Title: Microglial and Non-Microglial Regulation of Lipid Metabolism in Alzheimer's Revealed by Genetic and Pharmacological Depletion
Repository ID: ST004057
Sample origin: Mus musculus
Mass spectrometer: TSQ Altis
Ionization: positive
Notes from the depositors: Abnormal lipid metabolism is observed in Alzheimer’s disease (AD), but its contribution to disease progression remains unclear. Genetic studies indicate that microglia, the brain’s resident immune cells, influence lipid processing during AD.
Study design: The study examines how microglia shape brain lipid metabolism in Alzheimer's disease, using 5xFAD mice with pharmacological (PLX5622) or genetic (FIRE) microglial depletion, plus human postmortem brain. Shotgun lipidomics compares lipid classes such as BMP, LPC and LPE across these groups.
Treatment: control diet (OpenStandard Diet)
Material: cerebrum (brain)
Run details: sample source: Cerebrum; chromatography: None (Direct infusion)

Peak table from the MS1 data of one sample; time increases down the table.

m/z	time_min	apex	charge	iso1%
713.3	0.57	2.8e5	-	-
667.1	0.57	2.5e5	-	-
966.1	0.57	2.4e5	-	-
921.4	0.57	2.1e5	1	86
918.2	0.57	2.0e5	-	-
945.1	0.57	2.0e5	-	-
697.9	0.57	2.0e5	-	-
589.8	0.57	1.9e5	-	-
960.1	0.57	1.7e5	-	-
729.9	0.58	3.1e5	-	-
949.9	0.58	2.3e5	-	-
554.4	0.58	2.0e5	-	-
864.9	0.58	1.8e5	-	-
940.2	0.58	1.7e5	-	-
925.0	0.58	1.5e5	-	-
887.7	0.60	6.6e5	1	59
896.0	0.60	4.1e5	-	-
886.2	0.60	3.7e5	-	-
884.1	0.60	2.8e5	-	-
704.7	0.60	2.5e5	-	-
957.4	0.60	2.2e5	-	-
651.1	0.60	2.1e5	-	-
522.3	0.60	2.0e5	-	-
534.3	0.60	1.6e5	-	-
656.4	0.60	1.6e5	-	-
890.7	0.62	5.5e5	-	-
828.2	0.62	3.5e5	-	-
965.4	0.62	3.3e5	-	-
909.7	0.62	3.0e5	-	-
985.9	0.62	2.2e5	-	-
647.8	0.62	1.6e5	-	-
968.2	0.63	2.6e5	1	90
951.0	0.63	2.1e5	-	-
671.9	0.63	1.9e5	-	-
664.5	0.65	4.3e5	-	-
846.2	0.65	3.2e5	-	-
991.2	0.65	2.1e5	-	-
975.6	0.65	2.0e5	-	-
609.1	0.65	1.7e5	-	-
824.6	0.67	5.8e5	-	-
962.9	0.67	3.5e5	1	82
685.8	0.67	3.0e5	-	-
587.1	0.67	2.5e5	-	-
876.2	0.67	1.9e5	1	81
864.1	0.67	1.8e5	-	-
995.2	0.67	1.7e5	-	-
923.7	0.68	3.4e5	-	-
647.3	0.68	2.9e5	-	-
862.2	0.68	2.6e5	1	70
894.9	0.68	2.4e5	-	-
965.7	0.68	2.2e5	-	-
936.6	0.68	2.1e5	-	-
568.5	0.68	2.0e5	-	-
877.1	0.68	2.0e5	-	-
865.3	0.68	2.0e5	-	-
987.9	0.68	2.0e5	-	-
882.7	0.70	5.4e5	-	-
526.2	0.70	4.7e5	-	-
748.0	0.70	3.5e5	-	-
977.2	0.70	3.2e5	-	-
871.3	0.70	3.1e5	-	-
985.0	0.70	2.3e5	-	-
853.0	0.70	2.0e5	-	-
973.4	0.70	1.9e5	-	-
933.9	0.70	1.9e5	-	-
582.6	0.72	3.6e5	-	-
853.4	0.72	3.1e5	-	-
677.9	0.72	2.1e5	-	-
531.4	0.73	1.3e6	-	-
929.7	0.73	3.3e5	-	-
676.2	0.73	2.2e5	-	-
676.9	0.73	2.1e5	-	-
974.9	0.73	1.9e5	-	-
623.0	0.75	3.2e5	-	-
953.7	0.75	2.0e5	-	-
990.6	0.75	2.0e5	-	-
964.5	0.75	1.9e5	-	-
980.7	0.75	1.9e5	-	-
907.3	0.75	1.7e5	-	-
987.3	0.77	2.2e5	-	-
980.9	0.77	2.1e5	-	-
952.9	0.77	1.9e5	-	-
621.8	0.77	1.5e5	-	-
561.4	0.78	2.5e5	-	-
595.0	0.78	2.2e5	-	-
977.9	0.78	2.2e5	-	-
927.2	0.78	2.1e5	-	-
950.2	0.78	1.8e5	-	-
728.8	0.78	1.7e5	-	-
651.7	0.80	4.4e5	1	62
675.6	0.80	3.8e5	1	52
843.8	0.80	2.4e5	-	-
879.9	0.80	2.2e5	-	-
936.1	0.80	2.1e5	-	-
666.6	0.80	1.5e5	-	-
612.3	0.82	4.9e5	-	-
918.7	0.82	4.6e5	1	56
749.0	0.82	3.7e5	-	-
944.4	0.82	1.9e5	-	-
690.5	0.83	3.5e5	-	-
971.8	0.83	3.5e5	-	-
555.4	0.83	2.1e5	-	-
938.4	0.83	1.9e5	-	-
928.1	0.83	1.7e5	-	-
563.3	0.85	5.1e5	-	-
921.0	0.85	4.5e5	1	83
901.1	0.85	2.6e5	-	-
923.5	0.85	2.3e5	-	-
894.2	0.85	2.2e5	-	-
955.4	0.85	2.1e5	-	-
913.2	0.85	2.0e5	-	-
706.0	0.85	1.8e5	-	-
906.2	0.85	1.6e5	-	-
662.2	0.87	2.1e5	-	-
963.4	0.87	2.1e5	-	-
561.0	0.87	2.0e5	-	-
958.4	0.87	1.9e5	-	-
965.3	0.87	1.6e5	-	-
620.9	0.87	1.6e5	-	-
953.3	0.87	1.6e5	-	-
932.7	0.89	3.5e5	1	86
870.4	0.89	2.3e5	-	-
971.4	0.89	2.1e5	-	-
728.1	0.89	1.8e5	-	-
907.0	0.89	1.7e5	-	-
914.0	0.90	4.6e5	-	-
946.4	0.90	2.8e5	-	-
552.4	0.90	2.6e5	-	-
960.2	0.90	1.9e5	-	-
867.4	0.92	5.6e5	-	-
730.8	0.92	3.1e5	-	-
620.4	0.92	3.0e5	-	-
886.0	0.92	2.7e5	-	-
882.4	0.92	2.1e5	-	-
919.1	0.92	1.9e5	-	-
594.5	0.92	1.8e5	-	-
873.1	0.92	1.7e5	-	-
726.9	0.92	1.7e5	-	-
964.8	0.92	1.6e5	-	-
643.6	0.94	8.6e5	1	52
569.5	0.94	2.9e5	-	-
543.1	0.94	2.8e5	-	-
593.4	0.94	2.3e5	-	-
557.4	0.94	2.3e5	-	-
926.7	0.94	2.1e5	-	-
978.3	0.94	1.8e5	1	96
982.0	0.95	3.7e5	-	-
687.1	0.95	2.3e5	-	-
920.4	0.95	2.3e5	-	-
979.8	0.95	1.9e5	-	-
889.0	0.95	1.8e5	-	-
903.3	0.95	1.7e5	-	-
663.7	0.95	1.6e5	-	-
785.6	0.97	1.5e6	-	-
884.3	0.97	2.4e5	-	-
959.1	0.97	2.3e5	-	-
989.8	0.97	2.2e5	-	-
940.2	0.97	2.2e5	-	-
939.1	0.97	2.0e5	-	-
974.6	0.97	1.9e5	-	-
702.6	0.99	3.7e5	-	-
825.1	0.99	2.5e5	-	-
869.2	0.99	2.1e5	-	-
897.0	0.99	1.8e5	-	-
924.0	1.00	8.3e5	-	-
997.9	1.00	2.5e5	-	-
727.7	1.00	2.3e5	-	-
957.1	1.00	2.2e5	-	-
610.9	1.00	1.8e5	-	-
921.2	1.00	1.7e5	-	-
904.3	5.02	1.9e5	-	-
960.5	5.02	1.7e5	-	-
637.2	5.04	3.8e5	-	-
645.8	5.04	3.2e5	-	-
827.9	5.04	2.8e5	-	-
638.1	5.04	2.6e5	-	-
881.5	5.04	2.3e5	-	-
983.7	5.04	2.3e5	-	-
858.4	5.04	2.1e5	-	-
967.1	5.04	2.0e5	-	-
943.8	5.05	5.1e5	-	-
937.4	5.05	1.9e5	-	-
637.6	5.06	2.7e5	-	-
992.7	5.06	2.7e5	-	-
993.2	5.06	2.3e5	-	-
885.3	5.06	2.2e5	-	-
926.3	5.08	5.0e5	-	-
925.4	5.08	2.8e5	-	-
893.6	5.08	2.7e5	-	-
987.5	5.08	1.6e5	-	-
691.1	5.09	4.0e5	-	-
949.6	5.09	2.6e5	-	-
851.2	5.09	2.4e5	-	-
998.1	5.09	2.0e5	-	-
997.1	5.09	2.0e5	-	-
929.5	5.10	3.3e5	-	-
656.3	5.10	2.4e5	-	-
898.3	5.12	2.3e5	-	-
639.7	5.12	2.1e5	-	-
947.3	5.12	1.9e5	-	-
906.4	5.12	1.7e5	-	-
636.7	5.12	1.6e5	-	-
747.1	5.13	4.2e5	-	-
605.1	5.13	4.1e5	-	-
663.4	5.13	2.7e5	-	-
691.4	5.14	4.6e5	-	-
908.9	5.14	2.0e5	-	-
883.3	5.16	5.0e5	-	-
626.5	5.16	3.4e5	-	-
890.3	5.16	1.8e5	-	-
962.1	5.16	1.7e5	-	-
714.0	5.16	1.7e5	-	-
860.9	5.17	3.8e5	-	-
978.6	5.17	2.4e5	1	70
686.2	5.17	2.2e5	-	-
951.9	5.17	2.1e5	1	94
638.7	5.17	1.9e5	-	-
675.4	5.18	4.4e5	-	-
911.4	5.18	2.6e5	-	-
923.5	5.18	2.4e5	-	-
981.4	5.18	2.0e5	1	93
778.9	5.20	3.2e5	-	-
923.0	5.20	2.6e5	-	-
711.1	5.20	2.6e5	-	-
944.4	5.20	2.0e5	-	-
873.0	5.20	1.9e5	-	-
623.0	5.20	1.9e5	-	-
934.2	5.20	1.9e5	-	-
853.7	5.21	9.1e5	-	-
618.4	5.21	5.3e5	-	-
988.5	5.21	3.7e5	-	-
882.3	5.21	2.4e5	-	-
941.6	5.21	2.4e5	1	91
969.1	5.21	2.0e5	-	-
702.1	5.21	1.8e5	-	-
957.6	5.22	4.3e5	1	46
956.7	5.22	3.7e5	-	-
956.2	5.22	3.1e5	-	-
904.7	5.22	2.7e5	-	-
935.7	5.22	2.2e5	-	-
929.1	5.22	2.1e5	-	-
974.1	5.22	1.9e5	-	-
965.0	5.22	1.8e5	-	-
874.1	5.24	2.2e5	-	-
667.1	5.24	1.8e5	-	-
636.3	5.24	1.8e5	-	-
980.2	5.24	1.7e5	-	-
625.4	5.25	4.9e5	-	-
961.6	5.25	3.2e5	-	-
878.6	5.25	2.4e5	-	-
969.5	5.25	2.1e5	-	-
917.1	5.25	2.1e5	1	76
704.9	5.25	1.6e5	-	-
749.9	5.26	3.3e5	-	-
667.5	5.26	3.0e5	-	-
989.0	5.26	2.1e5	-	-
987.1	5.26	1.9e5	-	-
672.9	5.28	4.5e5	-	-
826.6	5.28	3.2e5	-	-
929.7	5.28	3.2e5	-	-
930.4	5.28	3.1e5	-	-
863.6	5.28	3.0e5	-	-
949.7	5.28	2.0e5	-	-
958.8	5.28	1.9e5	-	-
997.1	5.28	1.8e5	-	-
921.1	5.28	1.7e5	-	-
943.7	5.29	3.4e5	-	-
621.1	5.29	2.6e5	-	-
940.1	5.29	2.3e5	-	-
719.1	5.29	2.3e5	-	-
904.1	5.29	2.0e5	-	-
978.8	5.29	2.0e5	-	-
938.6	5.29	1.9e5	-	-
664.0	5.29	1.6e5	-	-
991.4	5.29	1.6e5	-	-
899.8	5.30	3.8e5	-	-
959.2	5.30	1.9e5	-	-
656.0	5.30	1.5e5	-	-
660.6	5.32	8.2e5	-	-
972.8	5.32	2.3e5	-	-
687.7	5.33	5.4e5	-	-
652.5	5.33	4.3e5	-	-
703.1	5.33	2.9e5	-	-
975.0	5.33	1.7e5	-	-
618.6	5.34	2.2e5	-	-
936.6	5.34	2.2e5	-	-
686.1	5.34	1.9e5	-	-
677.9	5.34	1.6e5	-	-
885.4	5.36	2.9e5	-	-
947.5	5.36	2.7e5	1	75
977.1	5.37	1.8e5	-	-
642.5	5.37	1.7e5	-	-
990.2	5.37	1.7e5	-	-
931.7	5.38	5.2e5	-	-
905.7	5.38	2.5e5	-	-
920.7	5.38	2.5e5	-	-
894.2	5.38	2.4e5	-	-
981.4	5.38	2.0e5	1	86
883.0	5.38	1.9e5	-	-
647.4	5.40	6.1e5	-	-
917.7	5.40	2.4e5	-	-
627.0	5.40	2.3e5	-	-
939.0	5.40	2.0e5	-	-
636.5	5.40	2.0e5	-	-
932.3	5.40	1.7e5	-	-
908.9	5.41	2.1e5	-	-
891.0	5.41	2.0e5	-	-
998.6	5.41	1.9e5	-	-
723.3	5.42	6.0e5	-	-
953.9	5.42	3.2e5	-	-
729.4	5.42	3.0e5	-	-
851.7	5.44	7.5e5	-	-
691.0	5.44	2.6e5	-	-
937.0	5.44	2.1e5	-	-
825.1	5.44	1.8e5	-	-
642.0	5.44	1.6e5	-	-
722.2	5.45	4.5e5	-	-
940.7	5.45	2.9e5	-	-
663.2	5.45	2.7e5	-	-
728.0	5.45	2.6e5	-	-
868.6	5.45	2.4e5	-	-
978.0	5.45	1.9e5	-	-
920.2	5.45	1.9e5	-	-
919.3	5.45	1.6e5	-	-
634.5	5.46	4.5e5	-	-
635.4	5.46	3.9e5	-	-
750.0	5.46	2.8e5	-	-
606.9	5.46	1.7e5	-	-
903.3	5.48	4.7e5	-	-
910.8	5.48	2.4e5	-	-
997.6	5.48	2.3e5	-	-
926.4	5.48	2.1e5	-	-
947.1	5.48	1.5e5	-	-
676.1	5.49	2.0e5	-	-
908.5	5.49	1.8e5	-	-
829.7	5.50	1.0e6	-	-
952.2	5.50	2.9e5	1	88
856.1	5.50	2.2e5	-	-
938.2	5.50	1.8e5	-	-
965.7	5.52	1.8e5	-	-
930.8	5.52	1.8e5	-	-
875.0	5.52	1.6e5	-	-
975.8	5.53	3.0e5	-	-
928.2	5.53	1.9e5	-	-
880.7	5.54	3.5e5	-	-
678.4	5.54	2.2e5	-	-
908.9	5.54	1.8e5	-	-
671.8	5.54	1.7e5	-	-
937.2	5.54	1.6e5	-	-
676.4	5.56	2.5e5	-	-
971.3	5.56	2.3e5	-	-
620.9	5.56	1.9e5	-	-
919.2	5.56	1.6e5	-	-
651.5	5.57	3.7e5	-	-
942.1	5.57	3.3e5	-	-
985.5	5.57	2.8e5	-	-
979.7	5.57	2.7e5	-	-
996.3	5.57	2.4e5	1	80
905.2	5.57	2.2e5	-	-
956.1	5.57	1.9e5	-	-
640.7	5.57	1.6e5	-	-
642.8	5.57	1.6e5	-	-
933.1	5.57	1.5e5	-	-
891.8	5.58	3.0e5	-	-
913.1	5.58	2.3e5	-	-
657.8	5.58	2.3e5	-	-
957.6	5.58	2.2e5	-	-
980.0	5.58	2.0e5	-	-
976.4	5.58	2.0e5	-	-
991.8	5.60	3.4e5	-	-
996.0	5.60	2.6e5	-	-
904.2	5.60	2.0e5	-	-
959.2	5.61	3.7e5	-	-
958.4	5.61	3.1e5	-	-
935.7	5.61	2.7e5	-	-
885.3	5.61	2.4e5	-	-
999.0	5.61	2.4e5	-	-
636.9	5.61	2.0e5	-	-
974.5	5.61	2.0e5	-	-
991.0	5.61	2.0e5	-	-
922.3	5.61	1.9e5	-	-
986.3	5.61	1.6e5	-	-
952.5	5.62	4.1e5	1	48
892.7	5.62	3.0e5	-	-
731.9	5.62	2.9e5	-	-
951.5	5.62	2.8e5	-	-
891.0	5.62	2.7e5	-	-
907.6	5.62	2.3e5	-	-
981.8	5.62	2.2e5	-	-
719.1	5.62	2.1e5	-	-
963.9	5.62	1.9e5	-	-
918.1	5.62	1.6e5	-	-
703.8	5.64	2.6e5	-	-
623.0	5.64	2.6e5	-	-
935.1	5.64	2.5e5	-	-
861.3	5.64	2.4e5	-	-
911.2	5.64	2.0e5	-	-
689.5	5.65	8.6e5	-	-
877.4	5.65	2.2e5	-	-
925.7	5.66	3.8e5	-	-
